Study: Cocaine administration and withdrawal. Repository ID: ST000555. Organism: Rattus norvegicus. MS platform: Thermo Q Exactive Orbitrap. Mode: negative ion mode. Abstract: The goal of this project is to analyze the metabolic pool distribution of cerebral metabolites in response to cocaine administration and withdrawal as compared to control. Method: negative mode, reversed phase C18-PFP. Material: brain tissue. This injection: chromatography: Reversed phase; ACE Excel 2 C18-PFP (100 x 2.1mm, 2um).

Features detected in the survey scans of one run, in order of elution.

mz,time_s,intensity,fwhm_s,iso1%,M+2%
820.2,342,7.3e3,4,-,-
250.4,342,6.6e3,11,-,-
953.2,342,6.4e3,3,-,-
368.5,342,5.5e3,5,-,-
903.2,343,2.9e4,7,-,-
899.5,343,2.6e4,4,-,-
841.2,343,1.7e4,8,57,-
579.8,343,1.4e4,3,-,-
580.8,343,9.0e3,3,-,-
949.4,343,6.8e3,6,-,-
962.6,343,5.7e3,4,-,-
849.5,343,3.2e4,5,-,-
854.4,343,1.9e4,4,-,-
923.9,343,1.5e4,4,-,-
878.6,343,1.3e4,3,78,-
964.5,343,8.7e3,3,-,-
605.5,343,8.6e3,4,-,-
735.9,343,6.6e3,4,-,-
123.0,343,6.0e3,3,-,-
651.7,344,1.6e4,3,-,-
396.8,344,1.6e4,2,-,-
925.9,344,1.5e4,4,-,-
199.1,344,1.4e4,11,-,-
335.5,344,1.2e4,3,-,-
995.7,344,8.4e3,4,-,-
936.8,344,8.3e3,3,-,-
245.3,344,7.5e3,1,-,-
782.4,344,7.1e3,4,-,-
894.3,344,6.7e3,3,-,-
776.7,344,6.3e3,8,-,-
629.3,344,6.3e3,9,-,-
581.9,344,5.8e3,3,-,-
781.4,344,5.8e3,4,-,-
689.6,344,3.2e4,9,-,-
544.0,344,1.6e4,2,-,-
824.6,344,1.3e4,8,-,-
944.8,344,9.6e3,3,-,-
734.5,344,9.1e3,5,-,-
655.8,344,7.8e3,6,-,-
799.5,344,6.6e3,1,-,-
956.6,344,2.9e4,3,-,-
400.9,344,9.3e3,2,-,-
558.2,344,9.1e3,5,-,-
979.4,345,2.4e4,2,84,-
716.9,345,1.3e4,7,-,-
251.2,345,1.3e4,4,-,-
865.5,345,7.5e3,3,-,-
394.9,345,7.3e3,5,-,-
602.5,345,6.3e3,7,-,-
802.3,345,5.9e3,6,-,-
658.3,345,5.6e3,4,-,-
620.1,345,2.2e4,3,-,-
807.3,345,1.8e4,6,-,-
667.1,345,1.6e4,4,67,-
336.4,345,1.5e4,5,-,-
616.9,345,1.2e4,3,-,-
625.8,345,1.1e4,3,42,-
822.6,345,1.0e4,6,-,-
357.1,345,1.0e4,5,-,-
588.5,345,9.4e3,4,-,-
812.3,345,8.9e3,4,-,-
816.5,345,6.9e3,5,-,-
575.6,345,6.9e3,2,-,-
733.6,345,6.3e3,5,-,-
545.7,345,6.3e3,4,-,-
608.7,345,5.6e3,3,-,-
818.0,346,2.3e4,2,-,-
392.9,346,2.3e4,3,-,-
227.2,346,1.9e4,11,-,-
964.9,346,1.6e4,3,-,-
702.6,346,1.2e4,5,-,-
772.4,346,1.0e4,7,-,-
924.6,346,9.8e3,4,-,-
373.4,346,8.1e3,9,-,-
998.4,346,7.9e3,7,-,-
583.4,346,7.9e3,3,-,-
265.2,346,7.5e3,1,-,-
821.7,346,7.3e3,3,-,-
396.2,346,6.9e3,8,-,-
712.4,346,5.6e3,3,-,-
534.5,346,3.4e4,9,55,-
819.0,346,2.6e4,6,-,-
710.5,346,2.1e4,2,-,-
798.1,346,1.7e4,5,-,-
807.6,346,1.3e4,6,-,-
676.9,346,1.3e4,7,-,-
460.5,346,1.2e4,8,-,-
937.3,346,9.6e3,5,-,-
678.5,346,9.3e3,3,-,-
601.5,346,9.0e3,3,-,-
985.2,346,8.9e3,3,-,-
498.8,346,8.5e3,6,-,-
337.4,346,8.4e3,5,-,-
643.3,346,7.8e3,6,-,-
868.4,346,7.6e3,6,-,-
287.2,346,6.4e3,2,-,-
947.1,346,6.2e3,3,-,-
496.4,346,1.8e4,2,-,-
872.3,346,1.0e4,3,-,-
814.0,346,9.4e3,3,-,-
